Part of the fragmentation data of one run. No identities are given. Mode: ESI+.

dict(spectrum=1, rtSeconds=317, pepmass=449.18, peaks=[(109.0648, 60), (123.0806, 54), (325.1436, 56), (339.1596, 92), (351.2908, 58), (357.1712, 62), (367.1542, 100), (385.1212, 69), (385.1667, 91), (403.1777, 76), (413.1555, 80), (413.1990, 54), (431.1712, 99), (447.3451, 61)])

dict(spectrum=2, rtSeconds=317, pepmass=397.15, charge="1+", peaks=[(273.1126, 43), (287.1280, 55), (291.1235, 38), (305.1390, 43), (315.1228, 67), (315.1589, 79), (333.1331, 100), (333.1705, 49), (343.1552, 40), (351.1430, 60), (361.1289, 55), (361.1659, 60), (379.1387, 79), (379.1771, 63)])

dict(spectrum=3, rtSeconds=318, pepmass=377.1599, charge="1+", peaks=[(157.1017, 14), (171.1171, 13), (225.1280, 15), (253.1228, 13), (267.1380, 21), (285.1483, 22), (295.1324, 20), (299.1277, 13), (313.1433, 40), (331.1544, 32), (341.1385, 22), (359.1501, 48), (359.1884, 13), (377.1601, 100)])

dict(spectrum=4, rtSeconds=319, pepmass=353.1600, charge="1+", peaks=[(159.1170, 32), (201.1277, 31), (229.1227, 43), (243.1382, 51), (247.1330, 32), (261.1492, 31), (271.1330, 66), (275.1282, 29), (289.1436, 100), (299.1281, 32), (307.1546, 50), (317.1389, 80), (335.1496, 97), (353.1602, 63)])

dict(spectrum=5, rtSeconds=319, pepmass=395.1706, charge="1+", peaks=[(243.1387, 42), (267.1383, 38), (271.1330, 41), (285.1486, 57), (303.1592, 45), (313.1432, 81), (331.1183, 37), (331.1543, 85), (341.1386, 40), (349.1659, 42), (359.1496, 90), (377.1223, 31), (377.1607, 100), (395.1704, 92)])

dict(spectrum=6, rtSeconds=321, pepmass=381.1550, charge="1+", peaks=[(229.1226, 45), (243.1381, 41), (271.1334, 62), (289.1439, 44), (299.1279, 63), (299.1642, 39), (317.1388, 100), (317.1750, 40), (335.1492, 51), (345.1341, 65), (345.1714, 42), (363.1447, 83), (363.1825, 38), (381.1522, 88)])

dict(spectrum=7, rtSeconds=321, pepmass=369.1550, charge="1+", peaks=[(175.1119, 34), (189.0916, 34), (203.1070, 34), (217.1230, 45), (241.1226, 38), (245.1171, 49), (259.1330, 71), (287.1281, 86), (291.1233, 36), (305.1381, 100), (315.1228, 48), (323.1490, 49), (333.1334, 92), (351.1450, 89)])

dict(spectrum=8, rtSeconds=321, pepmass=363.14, peaks=[(171.1170, 14), (243.1377, 15), (253.1228, 16), (257.1182, 19), (271.1331, 24), (299.1276, 30), (299.1641, 32), (317.1388, 34), (317.1752, 17), (327.1227, 17), (327.1605, 24), (345.1343, 35), (345.1717, 35), (363.1429, 100)])

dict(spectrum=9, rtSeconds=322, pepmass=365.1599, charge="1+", peaks=[(213.1277, 31), (227.1430, 26), (241.1227, 32), (255.1383, 44), (257.1544, 28), (259.1331, 33), (273.1486, 44), (283.1332, 48), (287.1278, 28), (301.1435, 100), (319.1548, 67), (329.1387, 59), (347.1503, 99), (365.1604, 99)])

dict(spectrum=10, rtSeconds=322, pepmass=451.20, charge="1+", peaks=[(313.1436, 57), (341.1402, 54), (369.1286, 51), (369.1716, 100), (373.1692, 51), (387.1373, 81), (387.1869, 87), (405.1491, 61), (415.1368, 55), (415.1828, 84), (433.1460, 62), (433.1951, 94), (447.3480, 63), (451.2049, 100)])

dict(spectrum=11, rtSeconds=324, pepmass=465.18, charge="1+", peaks=[(107.0857, 43), (133.1012, 42), (147.0807, 45), (227.1077, 41), (327.1599, 49), (341.1759, 47), (355.1537, 53), (383.1449, 60), (383.1866, 42), (401.1558, 100), (419.1681, 45), (429.1516, 44), (429.2021, 51), (447.1583, 79)])

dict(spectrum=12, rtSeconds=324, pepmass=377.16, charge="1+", peaks=[(225.1274, 16), (243.1383, 13), (267.1380, 17), (271.1339, 15), (285.1487, 25), (295.1328, 20), (313.1431, 41), (313.1801, 13), (331.1546, 36), (341.1387, 28), (341.1761, 14), (359.1495, 49), (359.1898, 15), (377.1593, 100)])

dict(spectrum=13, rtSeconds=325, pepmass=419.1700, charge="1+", peaks=[(119.0857, 10), (267.1388, 11), (295.1328, 10), (309.1484, 14), (327.1600, 14), (337.1438, 16), (355.1554, 22), (355.1921, 11), (373.1652, 19), (383.1443, 14), (383.1953, 10), (401.1585, 37), (401.2010, 11), (419.1706, 100)])

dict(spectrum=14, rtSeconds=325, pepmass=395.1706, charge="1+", peaks=[(225.1280, 29), (243.1390, 37), (267.1381, 35), (271.1332, 40), (285.1485, 63), (303.1592, 39), (313.1432, 74), (317.1386, 31), (331.1544, 99), (341.1387, 37), (349.1656, 55), (359.1495, 89), (377.1602, 97), (395.1707, 100)])

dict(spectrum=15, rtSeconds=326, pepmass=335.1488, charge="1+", peaks=[(157.1014, 25), (159.1173, 20), (201.1278, 21), (229.1228, 39), (243.1385, 42), (253.1223, 21), (271.1330, 51), (271.1685, 25), (289.1436, 52), (299.1277, 34), (299.1638, 20), (317.1389, 65), (317.1751, 27), (335.1488, 100)])

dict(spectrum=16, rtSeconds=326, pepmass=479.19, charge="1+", peaks=[(107.0858, 29), (109.0650, 23), (123.0806, 28), (133.1016, 24), (201.0912, 23), (223.1127, 24), (227.1075, 22), (309.1489, 30), (369.1706, 45), (397.1634, 50), (415.1790, 42), (443.1660, 45), (461.1821, 43), (479.1954, 100)])

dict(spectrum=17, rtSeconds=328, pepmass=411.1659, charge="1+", peaks=[(109.0649, 38), (255.1382, 46), (259.1324, 38), (285.1481, 40), (287.1279, 40), (301.1431, 62), (329.1379, 73), (329.1761, 42), (347.1500, 100), (357.1342, 48), (365.1602, 45), (375.1423, 83), (375.1869, 38), (393.1511, 83)])

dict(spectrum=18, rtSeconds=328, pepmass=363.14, peaks=[(225.1279, 17), (229.1223, 20), (253.1225, 19), (257.1537, 18), (271.1329, 25), (281.1538, 17), (299.1278, 36), (299.1641, 34), (317.1386, 33), (317.1751, 27), (327.1601, 29), (345.1337, 42), (345.1712, 41), (363.1429, 100)])

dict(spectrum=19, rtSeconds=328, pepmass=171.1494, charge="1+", peaks=[(83.0857, 11), (89.0710, 72), (171.1493, 100)])

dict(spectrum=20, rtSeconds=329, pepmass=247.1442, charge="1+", peaks=[(105.0700, 7), (131.0855, 7), (145.1014, 6), (159.1171, 18), (174.0915, 11), (176.1073, 69), (185.1323, 8), (187.1125, 13), (187.1486, 9), (188.1074, 7), (201.1272, 8), (202.1229, 100), (230.1179, 50), (247.1462, 68)])

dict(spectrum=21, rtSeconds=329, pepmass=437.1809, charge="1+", peaks=[(109.0649, 43), (267.1388, 34), (281.1533, 34), (309.1485, 55), (313.1431, 41), (327.1589, 53), (337.1436, 42), (345.1726, 35), (355.1546, 77), (373.1656, 83), (383.1443, 44), (391.1759, 47), (401.1578, 72), (419.1709, 100)])

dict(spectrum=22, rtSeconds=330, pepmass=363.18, peaks=[(185.1327, 34), (253.1228, 36), (257.1534, 44), (271.1331, 41), (271.1693, 37), (281.1536, 52), (299.1277, 70), (299.1640, 74), (317.1386, 61), (317.1754, 58), (327.1596, 45), (345.1333, 65), (345.1712, 80), (363.1835, 100)])

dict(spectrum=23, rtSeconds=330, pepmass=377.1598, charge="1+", peaks=[(243.1385, 15), (253.1219, 14), (267.1379, 17), (271.1328, 17), (285.1485, 24), (295.1331, 17), (299.1276, 12), (313.1432, 37), (331.1543, 29), (341.1386, 23), (341.1764, 15), (359.1501, 42), (359.1871, 15), (377.1594, 100)])

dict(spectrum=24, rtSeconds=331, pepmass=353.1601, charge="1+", peaks=[(159.1169, 30), (187.1121, 28), (229.1227, 45), (243.1384, 54), (247.1329, 37), (261.1482, 40), (271.1331, 63), (275.1284, 30), (289.1435, 94), (299.1274, 36), (307.1541, 52), (317.1387, 90), (335.1493, 100), (353.1607, 65)])

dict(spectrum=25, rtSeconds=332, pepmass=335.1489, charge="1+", peaks=[(157.1014, 21), (201.1280, 20), (225.1271, 23), (229.1228, 28), (243.1382, 42), (253.1232, 18), (271.1329, 50), (271.1693, 22), (289.1434, 48), (299.1279, 26), (299.1640, 18), (317.1388, 61), (317.1756, 27), (335.1487, 100)])

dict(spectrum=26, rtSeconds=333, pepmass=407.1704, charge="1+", peaks=[(241.1225, 14), (255.1381, 17), (269.1540, 16), (283.1331, 20), (297.1485, 28), (315.1592, 24), (325.1438, 25), (325.1802, 14), (343.1548, 41), (361.1657, 24), (371.1497, 28), (371.1903, 14), (389.1591, 49), (407.1692, 100)])

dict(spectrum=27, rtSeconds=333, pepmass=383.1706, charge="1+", peaks=[(107.0857, 32), (173.0966, 34), (217.1228, 33), (231.1378, 36), (255.1382, 56), (259.1332, 38), (273.1487, 77), (283.1329, 45), (291.1596, 32), (301.1436, 87), (319.1545, 100), (329.1383, 45), (347.1499, 97), (365.1603, 94)])

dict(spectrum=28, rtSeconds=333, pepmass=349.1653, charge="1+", peaks=[(157.1015, 23), (225.1278, 27), (229.1227, 31), (239.1434, 26), (243.1379, 33), (257.1546, 35), (267.1382, 30), (285.1486, 61), (303.1223, 28), (303.1592, 55), (313.1431, 50), (331.1181, 29), (331.1548, 79), (349.1657, 100)])

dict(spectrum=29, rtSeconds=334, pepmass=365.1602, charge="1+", peaks=[(171.1169, 25), (227.1431, 25), (241.1229, 33), (255.1384, 51), (259.1329, 31), (273.1488, 49), (283.1330, 40), (301.1432, 91), (319.1544, 56), (329.1389, 58), (329.1752, 25), (347.1501, 99), (347.1868, 28), (365.1602, 100)])

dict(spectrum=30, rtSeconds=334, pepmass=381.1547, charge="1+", peaks=[(229.1226, 39), (243.1382, 37), (271.1333, 52), (289.1436, 49), (299.1279, 61), (299.1642, 37), (317.1387, 100), (317.1747, 41), (335.1493, 51), (345.1338, 63), (345.1711, 59), (363.1444, 87), (363.1823, 48), (381.1542, 93)])

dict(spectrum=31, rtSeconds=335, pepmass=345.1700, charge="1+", peaks=[(119.0857, 4), (145.1016, 4), (157.1019, 5), (183.1167, 5), (235.1495, 8), (253.1595, 7), (271.1336, 5), (281.1539, 29), (299.1281, 7), (299.1642, 16), (309.1501, 10), (327.1256, 5), (327.1593, 100), (345.1719, 59)])

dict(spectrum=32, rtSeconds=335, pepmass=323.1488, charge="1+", peaks=[(171.1170, 37), (213.1272, 39), (217.1228, 42), (231.1387, 58), (241.1226, 33), (245.1176, 31), (259.1333, 76), (259.1691, 31), (277.1433, 63), (287.1279, 48), (287.1642, 32), (305.1385, 100), (305.1750, 43), (323.1491, 86)])

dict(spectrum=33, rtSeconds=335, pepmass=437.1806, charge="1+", peaks=[(107.0857, 19), (119.0857, 19), (267.1391, 20), (309.1485, 25), (327.1594, 29), (337.1431, 22), (345.1705, 19), (355.1545, 43), (373.1651, 41), (383.1464, 20), (391.1785, 28), (401.1556, 33), (419.1718, 48), (437.1868, 100)])

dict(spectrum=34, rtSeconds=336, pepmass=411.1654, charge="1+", peaks=[(255.1389, 40), (283.1326, 43), (285.1480, 45), (301.1435, 61), (311.1637, 42), (329.1379, 82), (329.1752, 54), (347.1494, 100), (347.1870, 45), (365.1602, 65), (375.1406, 75), (375.1857, 54), (393.1516, 99), (411.1634, 54)])

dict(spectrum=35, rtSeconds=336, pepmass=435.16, peaks=[(119.0859, 12), (297.1457, 14), (325.1408, 21), (343.1518, 14), (353.1364, 14), (353.1736, 22), (371.1459, 27), (371.1902, 23), (389.1570, 19), (399.1349, 19), (399.1788, 16), (417.1461, 31), (417.1919, 18), (435.1600, 100)])

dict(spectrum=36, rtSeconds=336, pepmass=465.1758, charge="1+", peaks=[(135.0805, 57), (295.1324, 52), (327.1596, 51), (341.1761, 52), (355.1547, 73), (365.1746, 53), (383.1447, 97), (383.1878, 58), (401.1562, 97), (419.1697, 51), (429.1988, 86), (447.1527, 100), (447.2063, 66), (447.3428, 72)])

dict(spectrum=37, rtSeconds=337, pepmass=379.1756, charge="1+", peaks=[(255.1381, 33), (269.1537, 44), (287.1276, 33), (287.1641, 36), (297.1482, 60), (301.1433, 30), (315.1221, 39), (315.1588, 79), (333.1332, 37), (333.1703, 48), (343.1549, 70), (361.1275, 48), (361.1659, 83), (379.1761, 100)])

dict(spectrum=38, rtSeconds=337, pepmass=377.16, peaks=[(157.1013, 11), (225.1278, 13), (267.1385, 17), (271.1334, 15), (285.1489, 22), (295.1331, 16), (313.1437, 35), (313.1798, 12), (317.1393, 11), (331.1547, 32), (341.1394, 22), (359.1500, 37), (359.1882, 14), (377.1593, 100)])

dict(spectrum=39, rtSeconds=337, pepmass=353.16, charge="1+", peaks=[(159.1172, 28), (201.1281, 26), (229.1231, 39), (243.1386, 48), (247.1332, 33), (261.1491, 32), (271.1331, 53), (275.1280, 28), (289.1437, 83), (299.1275, 30), (307.1542, 48), (317.1387, 100), (335.1483, 94), (353.1606, 72)])

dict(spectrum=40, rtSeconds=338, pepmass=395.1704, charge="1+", peaks=[(243.1384, 34), (267.1382, 35), (271.1335, 36), (285.1487, 48), (289.1437, 27), (303.1589, 29), (313.1436, 64), (317.1393, 36), (331.1545, 91), (341.1397, 28), (349.1654, 42), (359.1498, 81), (377.1591, 100), (395.1725, 80)])

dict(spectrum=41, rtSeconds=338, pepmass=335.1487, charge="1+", peaks=[(157.1013, 18), (187.1120, 17), (225.1278, 18), (229.1233, 21), (243.1384, 36), (257.1166, 17), (271.1330, 44), (271.1689, 17), (289.1436, 48), (299.1277, 29), (299.1640, 18), (317.1385, 60), (317.1753, 33), (335.1486, 100)])

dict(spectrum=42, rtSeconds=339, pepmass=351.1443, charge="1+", peaks=[(213.1280, 28), (231.1382, 25), (241.1230, 31), (245.1171, 29), (259.1332, 42), (269.1530, 34), (287.1280, 62), (287.1644, 48), (305.1383, 54), (315.1225, 41), (315.1595, 43), (333.1333, 78), (333.1707, 54), (351.1437, 100)])

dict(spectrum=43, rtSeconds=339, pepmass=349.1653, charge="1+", peaks=[(171.1170, 25), (225.1275, 24), (229.1225, 25), (239.1436, 27), (243.1385, 27), (257.1542, 37), (267.1384, 33), (285.1488, 76), (303.1225, 30), (303.1594, 63), (313.1434, 48), (331.1176, 27), (331.1548, 80), (349.1657, 100)])

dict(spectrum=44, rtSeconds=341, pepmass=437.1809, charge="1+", peaks=[(135.0806, 23), (285.1483, 23), (309.1480, 23), (313.1431, 31), (327.1591, 47), (337.1429, 24), (355.1546, 51), (359.1485, 24), (373.1657, 59), (383.1452, 26), (391.1786, 27), (401.1570, 46), (419.1704, 57), (437.1835, 100)])

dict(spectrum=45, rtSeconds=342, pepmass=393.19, peaks=[(241.1236, 45), (255.1374, 43), (283.1328, 57), (301.1427, 64), (311.1275, 53), (311.1641, 42), (329.1382, 93), (329.1751, 79), (347.1497, 76), (357.1336, 52), (357.1706, 68), (375.1436, 100), (375.1817, 87), (393.1927, 76)])

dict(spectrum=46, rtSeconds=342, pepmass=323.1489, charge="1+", peaks=[(159.1172, 44), (171.1173, 36), (203.1070, 34), (213.1280, 37), (217.1231, 44), (231.1385, 73), (241.1235, 40), (245.1172, 35), (259.1333, 97), (277.1437, 70), (287.1280, 46), (305.1383, 98), (305.1746, 46), (323.1489, 100)])

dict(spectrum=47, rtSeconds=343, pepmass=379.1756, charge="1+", peaks=[(241.1232, 32), (255.1381, 41), (269.1535, 50), (273.1486, 32), (287.1642, 39), (297.1481, 69), (315.1222, 41), (315.1589, 95), (333.1330, 33), (333.1703, 51), (343.1545, 76), (361.1275, 45), (361.1656, 100), (379.1758, 100)])

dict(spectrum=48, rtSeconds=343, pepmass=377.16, peaks=[(171.1167, 14), (225.1284, 15), (229.1227, 14), (267.1379, 22), (269.1539, 16), (271.1329, 15), (285.1485, 25), (295.1324, 19), (313.1430, 38), (331.1541, 36), (341.1386, 22), (359.1496, 47), (359.1874, 15), (377.1590, 100)])

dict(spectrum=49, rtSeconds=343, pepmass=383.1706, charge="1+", peaks=[(149.0963, 38), (173.0964, 55), (191.1072, 56), (219.1017, 54), (231.1376, 34), (255.1397, 36), (259.1333, 44), (273.1487, 72), (301.1430, 87), (319.1543, 100), (329.1389, 41), (337.1658, 37), (347.1498, 87), (365.1598, 85)])

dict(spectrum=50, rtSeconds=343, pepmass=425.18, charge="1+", peaks=[(157.1019, 40), (175.1120, 37), (187.1118, 42), (269.1527, 42), (283.1324, 38), (297.1478, 39), (315.1588, 68), (325.1436, 53), (343.1549, 82), (361.1650, 100), (371.1470, 47), (379.1787, 56), (389.1595, 83), (407.1739, 93)])

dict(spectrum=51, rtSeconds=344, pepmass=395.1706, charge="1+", peaks=[(229.1232, 41), (243.1385, 30), (267.1379, 31), (271.1328, 41), (285.1483, 55), (303.1589, 46), (313.1431, 71), (317.1385, 35), (331.1543, 98), (341.1386, 39), (349.1658, 48), (359.1496, 81), (377.1599, 100), (395.1707, 91)])

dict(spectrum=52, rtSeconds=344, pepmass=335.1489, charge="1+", peaks=[(159.1173, 22), (171.1172, 19), (227.1436, 23), (229.1227, 30), (243.1384, 46), (245.1541, 26), (271.1329, 56), (271.1687, 19), (289.1436, 65), (299.1276, 25), (299.1639, 20), (317.1385, 63), (317.1755, 30), (335.1486, 100)])

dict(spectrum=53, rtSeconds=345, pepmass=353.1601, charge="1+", peaks=[(173.0965, 33), (187.1120, 33), (201.1273, 32), (229.1229, 43), (243.1382, 59), (261.1481, 40), (271.1329, 69), (275.1281, 29), (289.1436, 95), (307.1541, 58), (317.1386, 69), (317.1750, 30), (335.1490, 100), (353.1607, 70)])

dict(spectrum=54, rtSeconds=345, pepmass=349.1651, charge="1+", peaks=[(157.1010, 23), (225.1285, 23), (229.1226, 27), (239.1436, 22), (243.1382, 33), (257.1539, 46), (267.1381, 28), (285.1489, 70), (289.1442, 22), (303.1592, 55), (313.1434, 39), (331.1177, 25), (331.1546, 85), (349.1659, 100)])

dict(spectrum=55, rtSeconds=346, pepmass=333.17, peaks=[(157.1020, 19), (159.1170, 19), (171.1170, 23), (227.1437, 20), (241.1214, 26), (241.1586, 21), (245.1543, 18), (269.1538, 55), (287.1284, 29), (287.1644, 45), (297.1482, 29), (315.1224, 32), (315.1591, 60), (333.1704, 100)])

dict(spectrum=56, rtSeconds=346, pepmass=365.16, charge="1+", peaks=[(241.1224, 26), (255.1383, 39), (257.1540, 22), (259.1330, 25), (273.1485, 33), (283.1330, 36), (301.1434, 58), (301.1795, 23), (319.1545, 47), (329.1385, 42), (329.1758, 25), (347.1499, 65), (347.1865, 30), (365.1598, 100)])

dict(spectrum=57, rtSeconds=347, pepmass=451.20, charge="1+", peaks=[(107.0856, 43), (123.0806, 57), (145.1015, 45), (187.1117, 46), (295.1328, 41), (323.1636, 44), (327.1595, 50), (341.1756, 63), (351.1593, 55), (369.1712, 63), (387.1840, 82), (405.2002, 47), (415.1744, 66), (433.1911, 100)])

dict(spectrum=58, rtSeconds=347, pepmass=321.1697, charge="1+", peaks=[(145.1013, 31), (159.1174, 33), (171.1172, 28), (215.1071, 32), (215.1432, 32), (229.1226, 47), (257.1175, 36), (257.1538, 57), (275.1277, 49), (275.1643, 39), (285.1485, 44), (303.1227, 40), (303.1591, 89), (321.1705, 100)])

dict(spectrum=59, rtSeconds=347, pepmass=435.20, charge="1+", peaks=[(229.1233, 37), (255.1380, 38), (283.1329, 46), (325.1430, 42), (343.1547, 43), (353.1756, 66), (371.1445, 56), (371.1897, 77), (381.1717, 43), (389.1547, 68), (399.1422, 43), (399.1857, 76), (417.1449, 100), (417.2023, 66)])

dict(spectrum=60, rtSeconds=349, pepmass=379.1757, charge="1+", peaks=[(157.1018, 17), (255.1380, 20), (269.1537, 24), (273.1483, 16), (287.1642, 23), (297.1480, 33), (315.1221, 22), (315.1588, 56), (333.1326, 18), (333.1701, 32), (343.1547, 44), (361.1273, 22), (361.1657, 51), (379.1749, 100)])

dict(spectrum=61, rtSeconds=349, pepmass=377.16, peaks=[(157.1016, 13), (225.1279, 13), (257.1539, 12), (267.1378, 16), (271.1329, 15), (285.1486, 21), (295.1326, 15), (313.1430, 37), (331.1543, 32), (341.1385, 18), (341.1760, 14), (359.1492, 41), (359.1873, 19), (377.1588, 100)])

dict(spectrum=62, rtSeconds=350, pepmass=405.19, peaks=[(267.1381, 24), (281.1538, 26), (295.1695, 28), (299.1640, 28), (313.1437, 29), (323.1646, 28), (341.1381, 38), (341.1762, 44), (359.1488, 35), (359.1877, 36), (369.1716, 41), (387.1362, 45), (387.1856, 58), (405.1946, 100)])

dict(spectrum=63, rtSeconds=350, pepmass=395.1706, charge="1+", peaks=[(243.1385, 34), (267.1381, 30), (271.1329, 33), (285.1482, 59), (287.1639, 29), (295.1326, 28), (303.1586, 34), (313.1432, 75), (317.1388, 34), (331.1540, 87), (349.1656, 52), (359.1490, 69), (377.1586, 95), (395.1706, 100)])

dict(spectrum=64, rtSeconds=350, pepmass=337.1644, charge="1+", peaks=[(159.1172, 28), (185.1328, 30), (213.1279, 32), (217.1230, 32), (227.1437, 38), (231.1383, 41), (245.1535, 44), (255.1381, 40), (273.1487, 90), (291.1595, 58), (301.1434, 68), (319.1176, 29), (319.1545, 100), (337.1650, 95)])

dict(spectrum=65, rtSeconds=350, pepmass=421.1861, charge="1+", peaks=[(119.0855, 15), (145.1012, 17), (241.1224, 16), (297.1479, 17), (311.1640, 27), (315.1592, 21), (329.1747, 23), (339.1596, 34), (357.1703, 45), (367.1546, 15), (375.1833, 25), (385.1651, 33), (403.1769, 50), (421.1878, 100)])

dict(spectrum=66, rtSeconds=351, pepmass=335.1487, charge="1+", peaks=[(145.1014, 20), (157.1015, 21), (225.1284, 21), (227.1438, 22), (229.1231, 27), (243.1384, 37), (271.1330, 53), (271.1691, 27), (289.1435, 58), (299.1277, 30), (299.1638, 27), (317.1385, 76), (317.1750, 34), (335.1485, 100)])

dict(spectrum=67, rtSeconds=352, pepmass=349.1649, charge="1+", peaks=[(157.1017, 19), (229.1229, 22), (239.1432, 19), (243.1383, 32), (257.1537, 38), (267.1385, 25), (285.1485, 52), (289.1437, 21), (303.1229, 21), (303.1591, 54), (313.1432, 37), (331.1172, 23), (331.1547, 72), (349.1652, 100)])

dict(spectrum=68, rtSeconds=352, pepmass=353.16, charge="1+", peaks=[(201.1277, 34), (203.1068, 31), (229.1228, 33), (243.1383, 56), (245.1541, 32), (261.1489, 41), (271.1330, 62), (289.1436, 99), (293.1375, 33), (299.1277, 32), (307.1519, 54), (317.1386, 67), (335.1493, 100), (353.1595, 78)])

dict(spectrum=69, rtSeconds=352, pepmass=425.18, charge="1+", peaks=[(157.1011, 41), (199.1117, 39), (297.1484, 64), (301.1434, 51), (315.1584, 67), (325.1431, 53), (343.1545, 88), (343.1909, 41), (361.1653, 100), (365.1622, 40), (371.1456, 50), (389.1566, 86), (407.1714, 100), (425.1759, 82)])

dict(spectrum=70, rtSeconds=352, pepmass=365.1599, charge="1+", peaks=[(213.1277, 30), (241.1229, 31), (255.1378, 45), (259.1331, 32), (273.1488, 46), (283.1327, 47), (301.1430, 81), (301.1795, 37), (319.1535, 70), (329.1382, 57), (329.1751, 39), (347.1497, 92), (347.1873, 39), (365.1595, 100)])

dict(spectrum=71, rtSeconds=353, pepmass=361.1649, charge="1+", peaks=[(183.1171, 11), (199.1122, 8), (209.1334, 10), (227.1424, 8), (251.1434, 10), (255.1381, 13), (269.1542, 17), (297.1486, 30), (301.1442, 10), (315.1592, 27), (325.1443, 16), (343.1554, 37), (343.1926, 9), (361.1646, 100)])

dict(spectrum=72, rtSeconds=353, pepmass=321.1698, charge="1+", peaks=[(159.1171, 36), (171.1169, 32), (201.1275, 42), (215.1435, 38), (229.1229, 36), (229.1588, 37), (257.1185, 31), (257.1537, 76), (275.1282, 42), (275.1643, 74), (285.1484, 43), (303.1226, 46), (303.1591, 90), (321.1704, 100)])

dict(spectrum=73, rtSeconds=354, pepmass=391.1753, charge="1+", peaks=[(149.0237, 100), (157.1014, 11), (267.1384, 11), (281.1538, 16), (285.1482, 17), (299.1643, 20), (309.1483, 16), (313.1433, 13), (327.1593, 32), (345.1705, 25), (355.1548, 23), (373.1268, 18), (373.1658, 40), (391.1749, 97)])

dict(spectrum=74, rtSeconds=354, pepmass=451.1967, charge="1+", peaks=[(107.0858, 38), (121.1015, 40), (145.1017, 36), (323.1644, 36), (327.1588, 35), (341.1752, 43), (351.1598, 38), (369.1709, 66), (387.1830, 74), (397.1614, 53), (415.1739, 67), (433.1906, 100), (447.3474, 36), (451.1992, 89)])

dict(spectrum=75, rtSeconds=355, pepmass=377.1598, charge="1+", peaks=[(183.1170, 11), (225.1280, 11), (267.1387, 17), (271.1336, 13), (285.1489, 21), (295.1335, 11), (313.1432, 32), (313.1801, 16), (331.1544, 24), (341.1393, 14), (341.1758, 11), (359.1497, 36), (359.1876, 18), (377.1589, 100)])

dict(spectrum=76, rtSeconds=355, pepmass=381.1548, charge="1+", peaks=[(229.1226, 49), (243.1383, 54), (271.1328, 55), (271.1696, 55), (299.1276, 52), (299.1641, 66), (317.1385, 100), (317.1752, 80), (335.1489, 57), (345.1332, 58), (345.1707, 84), (363.1439, 88), (363.1828, 69), (381.1498, 85)])

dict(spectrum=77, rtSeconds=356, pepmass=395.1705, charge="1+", peaks=[(119.0858, 25), (229.1223, 28), (243.1382, 28), (267.1380, 27), (271.1324, 35), (285.1484, 45), (303.1590, 45), (313.1431, 53), (331.1541, 100), (341.1384, 25), (349.1653, 44), (359.1496, 72), (377.1604, 95), (395.1686, 84)])

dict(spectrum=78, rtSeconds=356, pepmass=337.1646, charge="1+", peaks=[(171.1173, 30), (185.1329, 40), (213.1275, 28), (227.1431, 32), (231.1387, 47), (245.1539, 51), (255.1381, 42), (259.1331, 35), (273.1488, 87), (291.1592, 52), (301.1435, 62), (319.1175, 28), (319.1547, 91), (337.1649, 100)])

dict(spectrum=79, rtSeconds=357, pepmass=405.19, peaks=[(209.1333, 18), (269.1530, 19), (295.1687, 21), (313.1429, 22), (313.1798, 19), (323.1646, 28), (341.1387, 28), (341.1760, 40), (359.1455, 28), (359.1889, 31), (369.1708, 36), (387.1429, 43), (387.1825, 47), (405.1920, 100)])

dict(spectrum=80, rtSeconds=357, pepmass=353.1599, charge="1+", peaks=[(201.1270, 32), (229.1231, 33), (243.1384, 47), (247.1330, 31), (261.1489, 35), (271.1329, 54), (275.1276, 29), (289.1436, 74), (307.1539, 50), (317.1387, 55), (317.1744, 27), (335.1486, 100), (335.1857, 27), (353.1577, 60)])

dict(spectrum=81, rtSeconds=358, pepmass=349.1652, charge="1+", peaks=[(157.1017, 22), (197.1329, 24), (229.1227, 22), (239.1431, 22), (243.1379, 30), (257.1539, 42), (267.1384, 24), (285.1486, 59), (289.1440, 22), (303.1594, 65), (313.1436, 39), (331.1544, 76), (331.1919, 21), (349.1654, 100)])

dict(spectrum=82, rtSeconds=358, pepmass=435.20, peaks=[(173.0960, 48), (297.1483, 61), (311.1643, 59), (325.1436, 62), (325.1799, 67), (353.1761, 87), (357.1697, 58), (371.1444, 73), (371.1887, 95), (389.1516, 65), (389.1975, 63), (399.1850, 97), (417.1525, 100), (417.1998, 99)])

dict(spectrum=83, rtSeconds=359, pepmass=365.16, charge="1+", peaks=[(213.1279, 23), (255.1380, 27), (259.1328, 24), (273.1487, 31), (283.1328, 33), (301.1431, 57), (301.1791, 26), (305.1388, 21), (319.1542, 50), (329.1382, 33), (329.1755, 29), (347.1494, 64), (347.1871, 36), (365.1588, 100)])

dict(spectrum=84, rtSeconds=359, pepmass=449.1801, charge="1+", peaks=[(135.0804, 9), (279.1373, 10), (321.1852, 9), (339.1590, 15), (367.1515, 11), (367.1907, 10), (385.1608, 20), (385.2031, 10), (413.1560, 11), (413.2031, 14), (431.1611, 18), (431.2107, 11), (447.3490, 12), (449.1783, 100)])

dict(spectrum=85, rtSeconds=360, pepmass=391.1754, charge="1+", peaks=[(149.0237, 100), (157.1019, 12), (239.1437, 12), (281.1537, 14), (285.1487, 14), (299.1641, 20), (309.1483, 18), (313.1440, 12), (327.1597, 35), (331.1540, 12), (345.1705, 28), (355.1546, 21), (373.1653, 40), (391.1752, 90)])

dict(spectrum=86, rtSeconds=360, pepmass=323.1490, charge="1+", peaks=[(145.1016, 36), (159.1171, 36), (185.1324, 35), (189.1280, 34), (217.1225, 50), (231.1385, 57), (259.1329, 67), (259.1693, 40), (277.1435, 71), (287.1276, 49), (287.1635, 37), (305.1378, 97), (305.1745, 54), (323.1487, 100)])

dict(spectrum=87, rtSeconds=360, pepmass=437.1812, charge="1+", peaks=[(119.0857, 20), (267.1383, 18), (281.1533, 21), (309.1485, 22), (313.1429, 23), (327.1586, 24), (355.1546, 30), (355.1924, 23), (373.1648, 41), (373.2063, 18), (391.1759, 27), (401.1555, 31), (419.1671, 43), (437.1805, 100)])

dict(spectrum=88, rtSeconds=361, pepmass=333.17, peaks=[(119.0858, 19), (159.1169, 19), (171.1171, 20), (217.0862, 24), (227.1437, 23), (241.1231, 21), (255.1384, 20), (269.1537, 42), (287.1288, 20), (287.1643, 47), (297.1492, 30), (315.1234, 26), (315.1595, 65), (333.1708, 100)])

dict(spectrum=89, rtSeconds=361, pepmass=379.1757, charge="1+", peaks=[(255.1380, 26), (269.1537, 38), (273.1486, 28), (287.1641, 22), (297.1482, 54), (301.1432, 23), (315.1226, 22), (315.1590, 80), (325.1441, 24), (333.1330, 25), (333.1700, 44), (343.1547, 53), (361.1655, 82), (379.1755, 100)])

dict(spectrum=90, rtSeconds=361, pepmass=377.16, peaks=[(257.1532, 6), (267.1379, 8), (271.1325, 6), (285.1483, 10), (295.1325, 6), (295.1688, 7), (313.1428, 16), (313.1795, 8), (331.1538, 15), (341.1383, 9), (341.1756, 7), (359.1486, 19), (359.1872, 11), (377.1579, 100)])

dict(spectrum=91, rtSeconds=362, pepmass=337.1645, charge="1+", peaks=[(145.1016, 35), (159.1175, 31), (185.1330, 33), (217.1232, 32), (227.1436, 34), (231.1386, 49), (245.1536, 51), (255.1378, 44), (259.1333, 30), (273.1486, 90), (291.1591, 66), (301.1433, 63), (319.1543, 100), (337.1645, 90)])

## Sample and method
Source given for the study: environmental samples
Instrument: Q Exactive
Extract: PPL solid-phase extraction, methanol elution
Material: seawater dissolved organic matter
Method: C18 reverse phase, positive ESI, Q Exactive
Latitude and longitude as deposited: 34.85 N, 121.45 W
Data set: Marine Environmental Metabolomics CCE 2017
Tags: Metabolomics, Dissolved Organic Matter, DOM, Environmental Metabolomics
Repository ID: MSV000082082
